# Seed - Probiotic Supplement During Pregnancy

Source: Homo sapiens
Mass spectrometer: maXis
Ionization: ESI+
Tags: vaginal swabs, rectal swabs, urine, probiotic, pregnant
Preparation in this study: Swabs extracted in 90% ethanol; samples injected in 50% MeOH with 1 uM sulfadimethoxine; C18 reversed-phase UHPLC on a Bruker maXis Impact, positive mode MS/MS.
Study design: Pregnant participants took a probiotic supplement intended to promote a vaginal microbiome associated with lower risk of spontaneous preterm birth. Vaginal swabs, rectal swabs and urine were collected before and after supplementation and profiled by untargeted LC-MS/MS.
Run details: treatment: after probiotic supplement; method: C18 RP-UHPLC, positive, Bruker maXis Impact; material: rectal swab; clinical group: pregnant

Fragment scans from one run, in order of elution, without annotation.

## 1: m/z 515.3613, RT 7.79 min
15-50%:
391.1528	443.3076
above 50% of base peak:
115.0783	475.3185	476.3287	513.3580

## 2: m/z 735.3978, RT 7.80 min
below 15%:
133.0874	615.4435	732.4413	732.4996	732.9536	733.4462	733.5025
above 50% of base peak:
735.3976

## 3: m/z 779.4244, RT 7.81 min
below 15%:
123.1208	133.0877	325.1999	337.1199	465.3403	659.4876	699.5310	776.4436	776.5209	777.4713	777.5320	777.7557
above 50% of base peak:
779.4231

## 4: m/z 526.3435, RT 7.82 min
below 15%:
375.1808	509.3289	510.3222	523.3183	523.3680
15-50%:
526.3434
above 50% of base peak:
524.3458

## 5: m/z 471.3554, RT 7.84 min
below 15%:
109.1029	339.2744	366.2912	367.3016	384.3326	385.3521	426.3537	455.3465	469.3500
15-50%:
383.3345	425.3451	454.3416
above 50% of base peak:
453.3385

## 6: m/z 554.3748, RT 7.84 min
below 15%:
510.2813	551.3309	551.3765	551.6522
above 50% of base peak:
554.3755

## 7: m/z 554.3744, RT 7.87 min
below 15%:
510.2849	551.3695	551.6332	551.8599	552.4012
above 50% of base peak:
554.3754

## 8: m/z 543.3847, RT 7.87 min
15-50%:
115.0745	175.1359	255.1609	331.2169	371.2497	387.2452	429.2940	447.3062	505.3411	541.3699
above 50% of base peak:
117.0939	313.2035	389.2544	543.3799

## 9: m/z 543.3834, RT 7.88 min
15-50%:
233.1777	255.1614	389.2544	540.3523
above 50% of base peak:
81.0334	117.0921	175.1342	447.3000	505.3322	541.3706

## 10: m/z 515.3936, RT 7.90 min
below 15%:
233.0786	479.3336	513.3318	513.3766
above 50% of base peak:
515.3941

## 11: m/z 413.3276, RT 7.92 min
below 15%:
81.0728	111.1219	145.1043	147.1167	157.1021	159.1184	173.0999	173.1348	295.1975	331.2162	393.3501
15-50%:
411.3661
above 50% of base peak:
413.3272

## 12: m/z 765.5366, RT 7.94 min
below 15%:
337.1068	449.3041	450.3175	729.3856	761.9547	762.4624	762.5197	763.4782	763.9692
above 50% of base peak:
765.5376

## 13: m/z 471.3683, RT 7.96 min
below 15%:
107.0891	187.1507	217.1228	251.0546	307.1118	363.1773	369.3186	411.3206	435.3273	437.3474	438.3539	455.3460	469.3463
above 50% of base peak:
471.3679

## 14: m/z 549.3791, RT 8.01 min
below 15%:
343.2242	421.2301	479.3520	546.3343	546.4061	547.3591
above 50% of base peak:
549.3793

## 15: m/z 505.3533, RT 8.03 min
below 15%:
101.0613	337.1562	377.2033	503.3335	503.3897
15-50%:
502.3830
above 50% of base peak:
505.3535

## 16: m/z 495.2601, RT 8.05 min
below 15%:
383.1297	384.1436	385.1530	440.1952	451.3134	457.3245	493.2388
15-50%:
439.1954	441.2172	493.3425
above 50% of base peak:
495.2611

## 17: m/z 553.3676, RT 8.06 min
below 15%:
262.1169	550.3850	550.6340	551.3316	551.3911	551.6355
above 50% of base peak:
553.3675

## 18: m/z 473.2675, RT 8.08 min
below 15%:
89.0262	179.0698	185.0073	207.1021	217.1610	333.1079	361.1482	364.1768	399.1929	453.3315
15-50%:
251.0470	259.0376	307.1110	343.1316	363.1737	417.2051
above 50% of base peak:
471.3329	473.2659

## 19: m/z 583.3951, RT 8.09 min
below 15%:
365.1389	411.2200	479.2303	558.0188	580.3898	580.8904	581.2917	581.3862
above 50% of base peak:
583.3956

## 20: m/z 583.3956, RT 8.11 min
below 15%:
363.1550	365.1447	411.2202	558.0176	580.3743	581.3028	581.4131
above 50% of base peak:
583.3948

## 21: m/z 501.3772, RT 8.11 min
below 15%:
499.3735
above 50% of base peak:
501.3762

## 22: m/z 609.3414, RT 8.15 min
below 15%:
159.1215	173.0464	229.1609	393.3548	394.3573	411.3643	412.3611	429.3744	549.3064	606.3638	606.4227	607.3254	607.4170
above 50% of base peak:
609.3428

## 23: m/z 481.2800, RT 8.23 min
below 15%:
252.1399	425.2180	426.2195	479.3213
above 50% of base peak:
481.2820

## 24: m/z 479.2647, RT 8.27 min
below 15%:
367.1402	368.1412	424.2014	476.3528	477.3487
15-50%:
423.2021
above 50% of base peak:
479.2646

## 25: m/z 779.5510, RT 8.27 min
below 15%:
281.1303	337.1042	365.1337	525.2905	777.5322
above 50% of base peak:
779.5521

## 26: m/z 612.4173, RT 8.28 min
below 15%:
317.1759	431.1071	505.1786	561.2641	609.4135	609.8506
15-50%:
609.3423	610.3408
above 50% of base peak:
612.4150

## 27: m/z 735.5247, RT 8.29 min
below 15%:
149.0604	337.1122	733.4633	733.5043
above 50% of base peak:
735.5255

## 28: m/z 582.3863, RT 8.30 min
below 15%:
180.9915	235.0006	244.9897	262.9978	532.3448	579.3091	580.3921
above 50% of base peak:
582.3877

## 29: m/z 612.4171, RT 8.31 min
below 15%:
283.2686	317.1781	609.3428	609.4368	609.8444	609.9120	610.3474
above 50% of base peak:
612.4152

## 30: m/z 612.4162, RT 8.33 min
below 15%:
179.0715	215.1870	259.0336	269.1400	275.0330	283.2655	285.2700	315.0993	317.1734	331.0983	389.1796	447.3004	609.3416	609.3983	609.8449	610.3419	610.4202
above 50% of base peak:
612.4161

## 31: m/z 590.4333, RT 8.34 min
below 15%:
117.0936	143.0364	157.1266	171.0305	175.1366	189.0428	227.0938	233.0916	245.1046	295.1587	323.1488	398.2231	411.3629
15-50%:
379.2140	397.2243	533.2474
above 50% of base peak:
587.4150	588.4179

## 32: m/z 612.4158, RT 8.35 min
below 15%:
209.0587	283.2657	315.0978	317.1777	417.2416	609.2744	609.3409	610.3474
above 50% of base peak:
612.4158

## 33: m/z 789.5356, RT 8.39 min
below 15%:
337.1070	365.1400	551.3268	745.5024	786.5345	787.4313	787.5367	787.9196
above 50% of base peak:
789.5360

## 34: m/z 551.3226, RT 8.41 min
below 15%:
393.1940	421.1864	449.2531	450.2545	451.2698	452.2696	477.2482	478.2544	493.2451	495.2607	496.2619	519.3103	548.3645	549.3058
above 50% of base peak:
551.3218

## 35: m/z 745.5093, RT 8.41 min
below 15%:
743.4201	743.4949
above 50% of base peak:
745.5107

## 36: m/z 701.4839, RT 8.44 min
below 15%:
699.3879	699.4483
above 50% of base peak:
701.4836

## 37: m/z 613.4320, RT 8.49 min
below 15%:
317.1724	610.3458
15-50%:
611.4078	611.9090
above 50% of base peak:
613.4308

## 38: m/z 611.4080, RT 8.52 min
below 15%:
317.1740	327.2303	437.2332	608.3369	608.4060	609.4125	609.8494
15-50%:
609.3418
above 50% of base peak:
611.4097

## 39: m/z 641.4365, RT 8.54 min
below 15%:
305.1686	325.1993	499.2653	638.4406	639.3255	639.4349
above 50% of base peak:
641.4364

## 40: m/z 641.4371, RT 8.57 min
below 15%:
325.1973	639.4125
above 50% of base peak:
641.4371

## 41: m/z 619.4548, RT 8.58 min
below 15%:
117.0924	289.9447	291.9425	329.9613	331.9566	333.9516	351.9636	395.9695	413.9776	415.9765	457.9887	541.0104
15-50%:
393.9743	455.9911	475.9957	477.9909	558.0186
above 50% of base peak:
540.0094

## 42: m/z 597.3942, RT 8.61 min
below 15%:
261.1362	545.8666	574.3900	574.8884	594.4101	595.3705	595.4141
above 50% of base peak:
597.3902

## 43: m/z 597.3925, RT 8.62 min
below 15%:
115.0798	239.0187	257.0312	261.1371	485.3759	574.3892	574.8945	594.4036	595.3861
above 50% of base peak:
597.3928

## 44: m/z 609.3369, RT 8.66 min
below 15%:
283.2669	405.1907	407.2056	479.2662	507.2618	552.3244	553.2747	554.2772	605.8985	606.4025	607.4562
15-50%:
607.3268
above 50% of base peak:
609.3382

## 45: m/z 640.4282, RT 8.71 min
below 15%:
325.2031	637.4100	637.4470	638.4757
above 50% of base peak:
640.4286

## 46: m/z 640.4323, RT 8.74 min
below 15%:
121.0141	283.2644	317.1742	337.1137	554.3716	590.3766	637.4611	638.4125	638.4788
above 50% of base peak:
640.4297

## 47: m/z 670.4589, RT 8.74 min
below 15%:
543.2977	551.3666	640.4277	667.3828	667.5054	667.9070	668.3850
above 50% of base peak:
670.4578

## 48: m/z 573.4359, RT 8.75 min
below 15%:
411.3715	515.3156	571.4186
above 50% of base peak:
573.4366

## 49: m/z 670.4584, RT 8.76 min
below 15%:
667.3854	667.4484	667.5098	668.3884	668.5156
above 50% of base peak:
670.4578

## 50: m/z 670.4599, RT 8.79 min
below 15%:
667.5135
above 50% of base peak:
670.4595

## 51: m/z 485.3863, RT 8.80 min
below 15%:
483.3517
above 50% of base peak:
485.3861

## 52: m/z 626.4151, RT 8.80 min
below 15%:
541.0106	559.0239	603.9148
15-50%:
624.0383
above 50% of base peak:
623.0363	626.4149

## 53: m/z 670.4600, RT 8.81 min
below 15%:
407.2103	617.3103
above 50% of base peak:
670.4609

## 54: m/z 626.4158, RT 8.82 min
below 15%:
541.0137	603.4134	603.9164	622.0340
15-50%:
624.0351
above 50% of base peak:
623.0369	626.4135

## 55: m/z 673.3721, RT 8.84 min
below 15%:
673.3730
15-50%:
671.4620
above 50% of base peak:
670.4596	670.9612

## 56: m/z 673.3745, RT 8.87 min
below 15%:
673.3752
15-50%:
669.9537	671.4628
above 50% of base peak:
670.4591	670.9596

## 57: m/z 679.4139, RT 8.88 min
below 15%:
366.1435	511.3838	530.4089	623.3417	675.3790	677.4003	677.4631
15-50%:
337.1079	365.1405	676.3767
above 50% of base peak:
679.4099

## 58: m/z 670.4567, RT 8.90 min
below 15%:
169.0113	459.3140	667.0812	667.4045	667.4600	667.5102	667.7453	667.8894	668.3859	668.4568	668.7297	668.7765
above 50% of base peak:
670.4548

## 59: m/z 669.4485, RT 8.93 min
below 15%:
80.9508	197.0082	215.0214	387.2531	619.4039	666.4277	666.4852	666.7535	667.0795	667.4000	667.4564	667.5134	667.7592	667.8984	667.9470
above 50% of base peak:
669.4491

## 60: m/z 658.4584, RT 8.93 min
below 15%:
231.1572	233.1788	485.3102	503.3162	619.4052
15-50%:
175.1317	329.1952	369.2283	389.2526	445.2820	446.2786	561.3651	656.4350	656.9305
above 50% of base peak:
115.0773	387.2421	655.4384	655.9366

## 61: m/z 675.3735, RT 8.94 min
below 15%:
175.1298	177.1131	337.1101	365.1427	366.1484	387.2518	672.9250	673.3420	673.3872	673.4439	673.4895
above 50% of base peak:
675.3756

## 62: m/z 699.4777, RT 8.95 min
below 15%:
349.1828	617.4626	618.4521	619.4669	632.4358	695.9423	696.4617	697.4744	697.9637
above 50% of base peak:
699.4764

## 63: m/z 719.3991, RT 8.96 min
below 15%:
519.2509	621.3190	716.5016	717.5191
above 50% of base peak:
719.4012

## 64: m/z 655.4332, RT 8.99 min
below 15%:
305.1585	337.1071	338.1112	339.1151	573.4256	603.4089	632.4329	632.9349	633.9390	652.0707	652.4354	653.4437
above 50% of base peak:
655.4335

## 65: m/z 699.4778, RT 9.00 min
below 15%:
698.4719	698.9731
above 50% of base peak:
699.4778

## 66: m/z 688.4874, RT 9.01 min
15-50%:
157.1053	157.1226	186.1257	233.1749	313.2012	331.2102	371.2413	448.2997	564.3770	679.4592	680.4702
above 50% of base peak:
117.0934	175.1346	389.2542	447.2933	505.3393	563.3757	621.4147

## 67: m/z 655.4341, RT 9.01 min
below 15%:
115.0776	337.1073	338.1101	563.4001	603.4149	620.4096	632.4314	632.9344	633.4323	651.9173	652.9290	653.4352	653.4913
above 50% of base peak:
655.4335

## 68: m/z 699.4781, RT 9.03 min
below 15%:
698.4702	698.9725	699.8293
above 50% of base peak:
699.4777

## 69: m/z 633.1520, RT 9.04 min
below 15%:
73.0489	87.0470	115.0788	223.0638	224.0646	225.0634	268.0002	287.0103	299.0742	301.0641	342.0198	355.0747	356.0740	357.0695	358.0685	630.4635	631.4429
above 50% of base peak:
633.1520

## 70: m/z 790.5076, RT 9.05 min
below 15%:
133.0874	337.1081	365.1437	787.5142	788.5540
above 50% of base peak:
790.5080

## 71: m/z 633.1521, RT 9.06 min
below 15%:
175.1366	223.0692	226.0490	282.0544	309.2815	355.0728	357.0671	630.4153	630.9136
above 50% of base peak:
633.1497

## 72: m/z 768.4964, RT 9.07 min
below 15%:
599.4376	764.9999	765.5228
above 50% of base peak:
768.4929

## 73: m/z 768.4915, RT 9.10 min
below 15%:
162.9118	337.1032	680.9470	765.4682	766.4733
above 50% of base peak:
768.4934

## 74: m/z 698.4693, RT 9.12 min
below 15%:
697.4678	697.9691	698.0526	698.3450	698.5594	698.8245
above 50% of base peak:
698.4695
